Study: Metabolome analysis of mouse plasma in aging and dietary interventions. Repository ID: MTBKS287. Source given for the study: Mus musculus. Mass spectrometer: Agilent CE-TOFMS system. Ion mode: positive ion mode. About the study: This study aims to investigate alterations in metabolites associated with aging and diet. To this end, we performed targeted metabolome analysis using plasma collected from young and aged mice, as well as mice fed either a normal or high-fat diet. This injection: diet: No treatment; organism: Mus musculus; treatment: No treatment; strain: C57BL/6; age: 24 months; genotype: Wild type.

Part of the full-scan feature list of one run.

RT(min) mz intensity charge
5.75 129.033 7.5e3 -
5.77 385.291 2.7e3 -
5.77 67.422 2.4e3 -
5.79 66.884 3.7e3 -
5.79 162.996 3.5e3 -
5.79 83.149 2.6e3 -
5.82 64.984 2.8e3 -
5.83 197.229 2.4e3 -
5.84 67.375 2.4e3 -
5.85 66.470 5.6e3 -
5.85 107.073 3.6e3 -
5.85 457.354 2.8e3 -
5.87 129.029 7.2e3 -
5.89 66.644 4.3e3 -
5.94 161.059 3.0e3 -
5.95 66.747 3.9e3 -
5.96 162.991 4.0e3 -
5.96 197.224 2.2e3 -
5.97 135.028 3.3e3 -
5.97 67.370 2.4e3 -
5.98 297.239 2.7e3 -
5.99 153.031 7.0e3 -
5.99 66.606 4.8e3 -
6.00 377.330 3.1e3 -
6.05 66.634 4.5e3 -
6.05 68.019 4.4e3 -
6.05 369.302 4.3e3 -
6.05 164.985 3.0e3 -
6.06 297.246 2.8e3 -
6.07 97.172 3.8e3 -
6.07 64.016 3.1e3 -
6.15 66.997 3.1e3 -
6.16 66.371 6.0e3 -
6.16 107.069 3.8e3 -
6.16 197.224 2.2e3 -
6.17 66.230 8.3e3 -
6.17 129.029 8.3e3 -
6.19 165.063 6.0e3 -
6.22 84.959 2.2e3 -
6.23 67.276 2.8e3 -
6.23 67.479 2.2e3 -
6.24 64.019 3.0e3 -
6.24 165.014 2.7e3 -
6.30 327.229 8.5e3 1
6.30 70.990 8.0e3 -
6.30 79.990 6.3e3 -
6.30 341.247 5.7e3 1
6.30 415.284 5.4e3 -
6.30 190.912 5.1e3 -
6.30 326.209 4.0e3 -
6.30 269.192 3.4e3 -
6.30 357.241 3.3e3 -
6.30 503.339 3.1e3 1
6.30 473.330 2.6e3 -
6.32 124.923 6.5e3 -
6.32 385.280 4.9e3 -
6.32 313.218 3.5e3 1
6.32 138.033 3.1e3 -
6.32 547.359 2.9e3 -
6.32 116.991 2.9e3 -
6.32 131.013 2.3e3 -
6.33 101.001 5.8e3 -
6.33 283.206 3.8e3 -
6.33 132.992 3.4e3 -
6.34 175.055 5.0e3 -
6.35 55.037 8.7e3 -
6.35 429.309 3.7e3 -
6.35 297.227 3.4e3 -
6.35 401.272 2.7e3 -
6.38 66.521 5.0e3 -
6.40 97.216 2.2e3 -
6.43 107.069 3.4e3 -
6.46 135.028 3.1e3 -
6.46 68.081 2.9e3 -
6.46 165.014 2.5e3 -
6.46 84.961 2.2e3 -
6.48 457.353 2.5e3 -
6.49 267.228 2.3e3 -
6.50 87.080 2.6e3 -
6.52 66.484 5.1e3 -
6.52 68.076 2.6e3 -
6.52 297.245 2.5e3 -
6.53 116.986 4.4e3 -
6.54 659.993 2.6e3 -
6.56 64.877 2.4e3 -
6.57 67.403 2.4e3 -
6.58 316.287 3.0e3 -
6.59 67.138 4.3e3 -
6.62 66.465 5.4e3 -
6.62 135.024 3.3e3 -
6.62 183.211 2.4e3 -
6.62 164.985 2.2e3 -
6.62 267.234 2.1e3 -
6.63 153.031 7.1e3 -
6.63 67.002 3.1e3 -
6.64 425.213 6.4e3 -
6.64 66.917 3.6e3 -
6.64 385.291 2.7e3 1
6.67 65.996 8.8e3 -
6.67 623.034 2.2e3 -
6.68 64.016 2.8e3 -
6.70 107.073 3.8e3 -
6.70 173.062 3.3e3 -
6.70 297.245 2.2e3 -
6.72 67.479 2.3e3 -
6.73 66.851 3.4e3 -
6.75 68.076 2.7e3 -
6.76 64.020 2.7e3 -
6.76 375.362 2.4e3 -
6.78 489.318 4.5e3 1
6.78 419.383 2.4e3 -
6.80 97.203 2.5e3 -
6.82 97.170 3.5e3 -
6.82 66.870 3.4e3 -
6.84 129.033 7.0e3 -
6.85 153.035 6.3e3 -
6.87 66.230 8.1e3 -
6.87 67.021 3.1e3 -
6.87 51.105 2.3e3 -
6.88 67.290 2.7e3 -
6.89 107.069 3.7e3 -
6.90 66.503 5.4e3 -
6.90 83.150 2.6e3 -
6.90 197.225 2.2e3 -
6.92 129.029 7.4e3 -
6.92 116.996 4.5e3 -
6.93 97.173 3.6e3 -
6.93 84.960 2.2e3 -
6.94 68.997 5.3e3 -
6.94 165.014 2.4e3 -
6.95 68.019 4.4e3 -
6.96 161.059 2.8e3 -
6.96 267.235 2.3e3 -
6.98 165.059 6.3e3 -
6.99 67.285 2.7e3 -
7.02 429.320 2.1e3 -
7.03 129.033 6.8e3 -
7.03 267.228 2.3e3 -
7.04 67.280 2.7e3 -
7.04 197.229 2.3e3 -
7.07 69.000 5.3e3 -
7.07 64.017 2.9e3 -
7.09 135.024 3.1e3 -
7.10 162.991 3.9e3 -
7.12 116.996 4.5e3 -
7.13 66.483 5.5e3 -
7.14 68.023 4.2e3 -
7.17 68.018 4.3e3 -
7.17 107.073 4.0e3 -
7.17 67.276 2.9e3 -
7.18 385.291 2.4e3 -
7.19 425.220 6.4e3 -
7.19 93.052 5.0e3 -
7.20 66.230 8.3e3 -
7.20 68.071 2.4e3 -
7.20 67.597 2.2e3 -
7.22 93.089 4.4e3 -
7.23 66.889 3.2e3 -
7.23 66.992 3.2e3 -
7.25 153.031 6.8e3 -
7.25 64.018 3.0e3 -
7.26 67.021 3.4e3 -
7.28 135.024 3.2e3 -
7.29 162.991 4.8e3 -
7.32 66.964 3.1e3 -
7.32 64.980 2.7e3 -
7.33 129.029 7.2e3 -
7.33 107.069 4.3e3 -
7.33 66.823 3.6e3 -
7.33 152.130 3.0e3 -
7.33 68.075 2.7e3 -
7.33 51.106 2.5e3 -
7.33 197.229 2.3e3 -
7.35 68.022 4.0e3 -
7.36 116.996 5.0e3 -
7.36 107.073 3.6e3 -
7.36 97.212 2.4e3 -
7.36 84.959 2.4e3 -
7.38 197.224 2.3e3 -
7.39 67.026 3.2e3 -
7.39 164.985 2.7e3 -
7.40 369.302 4.3e3 -
7.40 83.149 2.6e3 -
7.42 66.300 6.9e3 -
7.42 66.498 5.4e3 -
7.45 267.229 2.4e3 -
7.48 107.069 3.8e3 -
7.48 84.073 2.5e3 -
7.49 385.291 2.8e3 -
7.49 297.246 2.6e3 -
7.50 66.465 5.4e3 -
7.52 377.323 2.5e3 -
7.53 135.024 3.1e3 -
7.53 101.009 2.4e3 -
7.54 153.036 6.8e3 -
7.54 84.961 2.7e3 -
7.55 66.230 8.1e3 -
7.55 203.078 2.6e3 -
7.56 66.648 4.2e3 -
7.57 64.020 3.1e3 -
